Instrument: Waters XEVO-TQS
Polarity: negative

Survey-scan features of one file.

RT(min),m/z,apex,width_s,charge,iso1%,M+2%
16.57,234.760,4.0e6,47,-,-,-
16.57,77.265,3.8e6,29,-,-,-
16.57,169.075,3.8e6,37,-,-,-
16.57,234.952,3.7e6,53,-,-,-
16.57,397.106,3.5e6,32,-,-,-
16.57,143.274,3.0e6,21,-,-,-
16.57,310.237,2.5e6,24,-,-,-
16.62,276.884,4.1e6,32,-,-,-
16.62,220.804,4.0e6,26,-,-,-
16.62,280.661,3.9e6,53,-,-,-
16.62,234.632,3.8e6,32,-,-,-
16.62,314.398,3.8e6,45,-,-,-
16.62,140.649,3.6e6,34,-,-,-
16.62,234.568,3.5e6,21,-,-,-
16.62,336.676,3.5e6,32,-,-,-
16.62,295.001,3.4e6,18,-,-,-
16.62,233.864,3.3e6,32,-,-,-
16.62,233.736,3.2e6,21,-,-,-
16.62,274.772,3.0e6,32,-,-,-
16.62,293.721,2.4e6,40,-,-,-
16.62,396.914,2.3e6,24,-,-,-
16.66,314.334,4.1e6,26,-,-,-
16.66,336.932,3.9e6,66,-,-,-
16.66,269.074,3.9e6,69,-,-,-
16.66,280.981,3.7e6,32,-,-,-
16.66,268.754,3.0e6,34,-,-,-
16.66,294.681,2.9e6,26,-,-,-
16.66,283.990,2.9e6,26,-,-,-
16.66,295.257,2.7e6,29,-,-,-
16.71,336.996,4.3e6,161,-,-,-
16.71,294.937,4.0e6,50,-,-,-
16.71,221.124,3.7e6,47,-,-,-
16.71,233.672,3.2e6,24,-,-,-
16.71,234.504,3.2e6,34,-,-,-
16.71,216.578,2.8e6,21,-,-,-
16.71,259.023,2.7e6,26,-,-,-
16.75,292.441,4.3e6,24,-,-,-
16.75,337.188,4.3e6,47,-,-,-
16.75,314.654,4.2e6,92,-,-,-
16.75,338.533,4.1e6,92,-,-,-
16.75,295.129,3.6e6,42,-,-,-
16.75,257.679,3.3e6,34,-,-,-
16.75,233.608,2.5e6,21,-,-,-
16.79,114.592,3.6e6,79,-,-,-
16.79,184.760,3.5e6,16,-,-,-
16.79,234.696,3.4e6,47,-,-,-
16.79,178.486,2.9e6,61,-,-,-
16.84,217.219,4.3e6,103,-,-,-
16.84,396.978,3.9e6,40,-,-,-
16.84,396.722,3.0e6,40,-,-,-
16.84,116.512,2.5e6,24,-,-,-
16.88,216.771,4.3e6,121,-,-,-
16.88,337.124,4.0e6,45,-,-,-
16.88,184.824,3.7e6,29,-,-,-
16.88,115.232,2.6e6,26,-,-,-
16.93,114.528,4.0e6,42,-,-,-
16.93,233.928,3.7e6,40,-,-,-
16.93,294.809,3.2e6,45,-,-,-
16.97,337.060,4.2e6,103,-,-,-
16.97,284.310,3.9e6,69,-,-,-
16.97,276.756,3.8e6,82,-,-,-
16.97,340.453,3.4e6,24,-,-,-
16.97,168.819,3.0e6,55,-,-,-
16.97,279.061,3.0e6,21,-,-,-
16.97,241.994,2.7e6,11,-,-,-
17.01,198.717,4.1e6,34,-,-,-
17.01,220.932,3.6e6,55,-,-,-
17.06,141.225,4.3e6,55,-,-,-
17.06,326.177,3.9e6,16,-,-,-
17.06,138.152,3.8e6,71,-,-,-
17.06,226.758,3.2e6,16,-,-,-
17.06,220.740,2.6e6,29,-,-,-
17.10,169.203,4.1e6,26,-,-,-
17.10,295.257,2.6e6,13,-,-,-
17.10,275.284,2.5e6,16,-,-,-
17.15,284.438,4.0e6,18,-,-,-
17.15,169.267,3.9e6,40,-,-,-
17.15,140.649,3.3e6,11,-,-,-
17.15,397.106,3.2e6,32,-,-,-
17.15,137.640,3.0e6,26,-,-,-
17.15,353.192,2.8e6,24,-,-,-
17.15,220.804,2.8e6,45,-,-,-
17.19,336.804,3.7e6,74,-,-,-
17.19,257.359,3.6e6,21,-,-,-
17.19,353.320,3.0e6,21,-,-,-
17.23,292.441,3.8e6,32,-,-,-
17.23,137.832,3.8e6,71,-,-,-
17.23,242.058,3.6e6,34,-,-,-
17.23,173.300,3.1e6,18,-,-,-
17.28,171.444,3.6e6,61,-,-,-
17.28,295.065,3.0e6,18,-,-,-
17.28,325.921,2.9e6,26,-,-,-
17.32,154.542,4.4e6,42,-,-,-
17.32,339.557,4.2e6,119,-,-,-
17.32,137.896,4.0e6,69,-,-,-
17.32,325.665,4.0e6,21,-,-,-
17.32,339.621,3.5e6,37,-,-,-
17.32,77.201,3.1e6,18,-,-,-
17.32,242.122,3.0e6,16,-,-,-
17.36,284.502,3.6e6,40,-,-,-
17.36,276.628,3.6e6,24,-,-,-
17.41,62.347,4.2e6,97,-,-,-
17.41,255.758,3.5e6,13,-,-,-
17.41,168.627,3.3e6,53,-,-,-
17.41,277.268,3.2e6,34,-,-,-
17.45,309.853,3.4e6,24,-,-,-
17.45,253.261,3.0e6,53,-,-,-
17.45,336.676,2.9e6,29,-,-,-
17.50,220.996,4.3e6,66,-,-,-
17.50,76.561,4.1e6,29,-,-,-
17.50,281.365,4.1e6,42,-,-,-
17.50,185.272,4.0e6,82,-,-,-
17.50,225.093,3.3e6,42,-,-,-
17.50,325.729,3.1e6,18,-,-,-
17.50,367.019,2.8e6,26,-,-,-
17.54,220.868,3.9e6,47,-,-,-
17.54,396.978,3.4e6,24,-,-,-
17.54,264.657,3.3e6,84,-,-,-
17.54,208.064,3.0e6,24,-,-,-
17.58,170.612,3.6e6,40,-,-,-
17.58,325.793,3.3e6,29,-,-,-
17.58,352.936,3.2e6,13,-,-,-
17.58,185.336,3.0e6,24,-,-,-
17.58,168.563,2.7e6,13,-,-,-
17.63,213.057,3.9e6,61,-,-,-
17.63,274.516,3.6e6,55,-,-,-
17.63,238.985,2.7e6,18,-,-,-
17.67,239.049,3.3e6,24,-,-,-
17.67,295.193,2.9e6,29,-,-,-
17.67,253.197,2.9e6,18,-,-,-
17.67,267.986,2.5e6,21,-,-,-
17.72,114.592,4.3e6,50,-,-,-
17.72,137.896,3.5e6,13,-,-,-
17.72,275.284,3.5e6,29,-,-,-
17.76,325.921,3.4e6,21,-,-,-
17.76,339.621,3.4e6,26,-,-,-
17.76,141.289,2.6e6,18,-,-,-
17.80,309.085,4.2e6,29,-,-,-
17.80,397.106,3.2e6,26,-,-,-
17.80,309.213,3.1e6,13,-,-,-
17.85,140.841,4.3e6,105,-,-,-
17.85,140.713,4.0e6,32,-,-,-
17.85,221.252,3.9e6,55,-,-,-
17.85,276.628,3.9e6,29,-,-,-
17.85,116.512,3.5e6,74,-,-,-
17.85,156.591,3.5e6,69,-,-,-
17.85,212.993,3.3e6,26,-,-,-
17.89,253.069,4.1e6,24,-,-,-
17.89,255.822,4.0e6,74,-,-,-
17.89,142.634,3.7e6,40,-,-,-
17.89,199.357,3.4e6,34,-,-,-
17.89,287.767,2.9e6,26,-,-,-
17.94,118.625,4.3e6,47,-,-,-
17.94,212.865,3.9e6,24,-,-,-
17.94,117.217,3.7e6,50,-,-,-
17.94,241.866,3.2e6,37,-,-,-
17.98,221.124,4.3e6,71,-,-,-
17.98,118.561,3.8e6,24,-,-,-
17.98,179.447,2.9e6,13,-,-,-
17.98,310.429,2.9e6,29,-,-,-
17.98,140.649,2.7e6,26,-,-,-
17.98,227.526,2.6e6,24,-,-,-
18.02,268.050,3.9e6,24,-,-,-
18.02,220.932,3.8e6,76,-,-,-
18.02,267.538,3.1e6,29,-,-,-
18.02,396.978,2.6e6,18,-,-,-
18.07,178.486,4.3e6,18,-,-,-
18.07,310.493,3.6e6,79,-,-,-
18.07,353.192,3.0e6,32,-,-,-
18.07,336.740,3.0e6,53,-,-,-
18.07,352.936,2.9e6,16,-,-,-
18.07,220.804,2.9e6,21,-,-,-
18.11,311.582,4.2e6,58,-,-,-
18.11,242.186,4.1e6,61,-,-,-
18.16,151.213,4.1e6,113,-,-,-
18.16,295.001,4.1e6,63,-,-,-
18.16,135.399,3.7e6,32,-,-,-
18.20,310.365,4.1e6,76,-,-,-
18.20,225.157,4.0e6,16,-,-,-
18.20,137.832,3.7e6,34,-,-,-
18.20,268.754,3.6e6,34,-,-,-
18.20,221.188,3.4e6,63,-,-,-
18.20,326.241,3.1e6,18,-,-,-
18.20,159.024,2.9e6,24,-,-,-
18.20,336.932,2.9e6,24,-,-,-
18.24,137.960,4.3e6,169,-,-,-
18.29,253.133,3.9e6,18,-,-,-
18.29,184.696,3.9e6,69,-,-,-
18.29,241.546,3.5e6,13,-,-,-
18.29,293.529,3.4e6,34,-,-,-
18.29,367.083,3.3e6,24,-,-,-
18.29,253.005,3.1e6,45,-,-,-
18.29,253.261,3.1e6,18,-,-,-
18.29,327.138,3.0e6,21,-,-,-
18.33,240.650,4.2e6,34,-,-,-
18.33,168.627,4.1e6,45,-,-,-
18.33,77.137,3.9e6,55,-,-,-
18.33,77.201,3.5e6,29,-,-,-
18.33,185.400,3.5e6,29,-,-,-
18.33,242.058,3.3e6,29,-,-,-
